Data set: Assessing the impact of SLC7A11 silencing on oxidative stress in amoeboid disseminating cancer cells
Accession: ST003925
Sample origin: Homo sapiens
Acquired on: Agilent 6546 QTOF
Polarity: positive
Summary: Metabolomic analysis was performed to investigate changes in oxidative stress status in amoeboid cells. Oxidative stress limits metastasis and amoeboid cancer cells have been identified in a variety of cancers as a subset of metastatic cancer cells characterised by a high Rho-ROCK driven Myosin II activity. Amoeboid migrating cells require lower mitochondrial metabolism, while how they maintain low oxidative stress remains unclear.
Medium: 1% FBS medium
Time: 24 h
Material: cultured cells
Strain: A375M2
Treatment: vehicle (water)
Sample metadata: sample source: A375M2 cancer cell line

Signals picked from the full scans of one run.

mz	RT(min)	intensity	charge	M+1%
354.274	8.19	7.4e3	-	-
647.938	8.19	7.2e3	-	-
150.022	8.19	6.0e3	-	-
807.937	8.19	5.8e3	-	-
256.153	8.19	5.7e3	-	-
456.008	8.20	2.7e4	1	14
631.970	8.20	1.4e4	-	-
675.117	8.20	1.3e4	-	-
136.075	8.20	1.3e4	-	-
264.092	8.20	1.0e4	-	-
653.952	8.20	1.0e4	-	-
374.915	8.20	9.4e3	-	-
477.990	8.20	9.2e3	-	-
462.025	8.20	9.1e3	-	-
200.058	8.20	7.3e3	-	-
442.020	8.20	7.0e3	-	-
153.980	8.20	6.3e3	-	-
326.051	8.20	6.1e3	-	-
385.243	8.20	5.9e3	-	-
521.333	8.22	1.9e4	-	-
211.143	8.22	1.1e4	-	-
102.091	8.24	2.5e4	-	-
343.986	8.24	1.3e4	-	-
360.139	8.24	9.0e3	-	-
123.116	8.24	8.8e3	-	-
301.124	8.24	6.9e3	-	-
468.279	8.25	3.5e4	1	28
277.094	8.25	7.6e3	-	-
252.169	8.27	3.4e4	1	20
383.190	8.27	2.0e4	1	21
471.203	8.27	1.2e4	-	-
537.182	8.27	1.1e4	-	-
326.076	8.27	1.0e4	-	-
378.172	8.27	7.8e3	-	-
295.088	8.27	7.5e3	-	-
449.221	8.27	7.1e3	-	-
230.081	8.27	6.5e3	-	-
169.096	8.29	2.1e4	-	-
267.091	8.29	1.7e4	-	-
142.031	8.29	1.4e4	-	-
433.485	8.29	1.3e4	-	-
640.228	8.29	1.2e4	-	-
410.097	8.29	1.1e4	-	-
1320.380	8.29	1.0e4	-	-
266.185	8.29	8.5e3	-	-
114.008	8.29	8.1e3	-	-
145.060	8.29	7.3e3	-	-
126.062	8.29	6.7e3	-	-
159.029	8.30	3.1e4	-	-
433.383	8.30	2.6e4	-	-
1473.359	8.30	2.0e4	1	76
434.113	8.30	1.5e4	-	-
433.409	8.30	1.5e4	-	-
199.070	8.30	1.4e4	-	-
1385.876	8.30	1.0e4	2	97
1065.199	8.30	8.8e3	1	36
259.037	8.30	8.6e3	-	-
1298.892	8.30	8.3e3	-	-
107.059	8.30	7.9e3	-	-
128.077	8.30	7.9e3	-	-
156.010	8.30	7.5e3	-	-
295.073	8.30	7.3e3	-	-
129.995	8.30	7.1e3	-	-
269.073	8.30	6.9e3	-	-
136.039	8.30	6.8e3	-	-
418.110	8.30	6.3e3	-	-
1065.218	8.30	6.1e3	1	52
108.044	8.30	5.7e3	-	-
376.115	8.32	3.5e4	1	16
1079.175	8.32	2.7e4	-	-
633.059	8.32	2.2e4	-	-
1043.229	8.32	9.6e3	1	33
114.000	8.32	8.1e3	-	-
398.097	8.32	6.4e3	-	-
1497.327	8.32	6.3e3	-	-
1081.175	8.32	5.8e3	1	48
259.106	8.34	3.2e4	-	-
360.200	8.34	1.5e4	-	-
1101.154	8.34	1.2e4	-	-
354.163	8.34	7.4e3	-	-
768.533	8.34	7.4e3	-	-
1217.200	8.34	6.7e3	1	46
561.194	8.34	6.6e3	-	-
1117.123	8.34	6.2e3	-	-
809.021	8.34	6.1e3	-	-
176.970	8.35	2.8e4	-	-
118.920	8.35	2.6e4	-	-
441.331	8.35	2.6e4	-	-
384.770	8.35	2.3e4	2	49
477.100	8.35	2.3e4	1	22
653.061	8.35	2.0e4	-	-
390.880	8.35	1.9e4	-	-
631.075	8.35	1.9e4	-	-
247.073	8.35	1.9e4	-	-
823.009	8.35	1.8e4	-	-
294.104	8.35	1.5e4	-	-
510.173	8.35	1.4e4	-	-
100.075	8.35	1.3e4	-	-
198.939	8.35	1.3e4	-	-
197.988	8.35	1.2e4	-	-
213.535	8.35	1.1e4	-	-
1085.189	8.35	1.0e4	1	51
329.076	8.35	9.9e3	-	-
684.993	8.35	9.0e3	-	-
263.098	8.35	9.0e3	-	-
860.955	8.35	6.2e3	-	-
132.011	8.35	5.5e3	-	-
433.124	8.37	2.3e4	3	53
339.201	8.37	2.3e4	-	-
184.005	8.37	1.3e4	-	-
174.021	8.37	9.3e3	-	-
634.060	8.37	5.5e3	-	-
679.203	8.39	1.7e4	-	-
866.327	8.39	1.3e4	-	-
458.119	8.39	1.1e4	-	-
473.088	8.39	9.2e3	-	-
1065.190	8.39	8.1e3	1	49
181.060	8.39	7.3e3	-	-
433.648	8.39	5.6e3	-	-
202.052	8.40	3.4e4	-	-
184.042	8.40	3.0e4	1	17
127.062	8.40	2.9e4	-	-
1473.357	8.40	2.3e4	1	74
160.022	8.40	2.2e4	-	-
340.094	8.40	2.1e4	-	-
230.047	8.40	2.0e4	-	-
904.216	8.40	1.9e4	1	49
1513.958	8.40	1.9e4	-	-
1042.232	8.40	1.9e4	-	-
128.033	8.40	1.8e4	-	-
258.089	8.40	1.7e4	-	-
160.042	8.40	1.5e4	-	-
239.084	8.40	1.4e4	-	-
1297.893	8.40	1.4e4	-	-
1335.342	8.40	1.3e4	1	78
1319.371	8.40	1.3e4	1	75
433.409	8.40	1.3e4	-	-
433.435	8.40	1.3e4	3	47
259.073	8.40	1.2e4	-	-
233.058	8.40	1.2e4	-	-
129.065	8.40	1.1e4	-	-
231.042	8.40	1.0e4	-	-
185.037	8.40	9.8e3	-	-
433.534	8.40	9.0e3	3	69
183.058	8.40	8.7e3	-	-
1601.944	8.40	8.2e3	2	98
1385.380	8.40	7.8e3	-	-
187.053	8.40	7.3e3	-	-
436.181	8.40	7.0e3	-	-
1386.878	8.40	6.7e3	-	-
229.063	8.40	6.6e3	-	-
112.021	8.40	6.0e3	-	-
160.030	8.40	5.9e3	-	-
434.080	8.40	5.8e3	-	-
130.049	8.42	2.9e4	-	-
369.211	8.42	1.9e4	1	29
313.084	8.42	1.9e4	1	19
331.113	8.42	1.7e4	1	22
153.065	8.42	1.1e4	-	-
1511.304	8.42	9.6e3	1	65
1495.333	8.42	8.0e3	-	-
890.247	8.42	7.9e3	1	36
433.666	8.42	7.5e3	-	-
433.586	8.42	7.4e3	-	-
213.068	8.42	6.6e3	-	-
828.266	8.42	6.3e3	-	-
433.559	8.42	6.1e3	-	-
433.640	8.42	5.9e3	-	-
521.305	8.44	2.1e4	1	27
1063.209	8.44	2.1e4	1	52
472.089	8.44	1.9e4	-	-
438.092	8.44	1.2e4	-	-
1080.178	8.44	1.0e4	-	-
1255.139	8.44	8.4e3	-	-
1217.188	8.44	6.5e3	-	-
258.168	8.45	3.5e4	1	12
823.008	8.45	1.8e4	-	-
909.227	8.45	1.1e4	1	53
649.046	8.45	8.3e3	-	-
860.954	8.45	7.0e3	-	-
1239.169	8.45	6.3e3	-	-
476.209	8.45	6.2e3	-	-
632.073	8.45	6.2e3	-	-
396.259	8.47	3.0e4	1	22
477.099	8.47	2.6e4	1	21
653.060	8.47	1.9e4	-	-
669.026	8.47	1.5e4	-	-
144.065	8.47	1.4e4	-	-
631.083	8.47	1.2e4	1	26
844.989	8.47	1.0e4	-	-
807.041	8.47	8.8e3	-	-
675.040	8.47	8.6e3	-	-
829.021	8.47	7.6e3	-	-
499.082	8.47	7.3e3	-	-
493.065	8.47	6.1e3	-	-
866.970	8.47	5.7e3	-	-
116.034	8.47	5.4e3	-	-
102.091	8.50	1.2e4	-	-
123.116	8.50	9.4e3	-	-
397.304	8.50	9.1e3	-	-
